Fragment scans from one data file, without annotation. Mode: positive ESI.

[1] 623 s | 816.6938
(184.0736,999)
(185.0771,80)
(186.0781,59)

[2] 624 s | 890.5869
(803.5529,999)
(460.0204,103)
(313.3103,90)
(581.5385,88)
(309.8554,86)
(264.8237,86)
(657.0088,86)
(612.9166,86)
(356.3148,77)
(347.9976,75)

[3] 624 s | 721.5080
(59.0607,999)
(663.7780,102)
(648.5212,88)
(165.1726,83)
(438.4836,81)
(183.9317,72)

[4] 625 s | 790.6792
(184.0735,999)
(185.0772,123)
(186.0779,83)

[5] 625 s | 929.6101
(809.6468,999)
(750.5726,946)
(626.5834,569)
(446.8477,129)
(790.5806,127)
(750.4584,124)
(419.4834,111)

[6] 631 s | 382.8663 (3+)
(284.8891,999)
(164.9303,675)
(266.8783,425)
(262.9071,155)
(142.9483,95)
(364.8547,47)
(244.8970,46)
(346.8446,38)

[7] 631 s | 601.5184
(601.5175,999)
(404.8455,153)
(133.0858,85)
(89.0596,68)
(177.1119,63)
(386.8336,60)
(193.2463,40)
(450.4993,38)

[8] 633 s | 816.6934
(184.0735,999)
(185.0771,38)
(186.0782,32)

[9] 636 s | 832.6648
(832.6641,999)
(184.0736,105)
(257.8443,33)
(366.1895,33)
(409.1407,31)
(394.0170,31)

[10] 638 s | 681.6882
(88.1122,999)
(91.3668,155)
(60.0813,54)
(393.3034,51)
(282.4622,48)
(245.7157,46)
(61.2090,35)
(54.5922,33)
(70.1087,32)

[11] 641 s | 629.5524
(262.2531,999)
(263.2565,575)
(280.2637,128)
(281.2681,111)
(250.2540,84)
(264.2678,80)
(251.2566,59)
(95.0856,45)

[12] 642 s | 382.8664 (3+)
(284.8890,999)
(164.9303,641)
(266.8784,432)
(262.9070,185)
(142.9483,96)
(244.8960,56)
(364.8546,51)
(346.8446,36)

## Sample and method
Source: Homo sapiens
Acquired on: Thermo Q Exactive Orbitrap
Strain: LNCaP AI
Method: positive polarity, reversed-phase C18
Extract: butanol-methanol (1:1)
Material: LNCaP AI cells
Sample: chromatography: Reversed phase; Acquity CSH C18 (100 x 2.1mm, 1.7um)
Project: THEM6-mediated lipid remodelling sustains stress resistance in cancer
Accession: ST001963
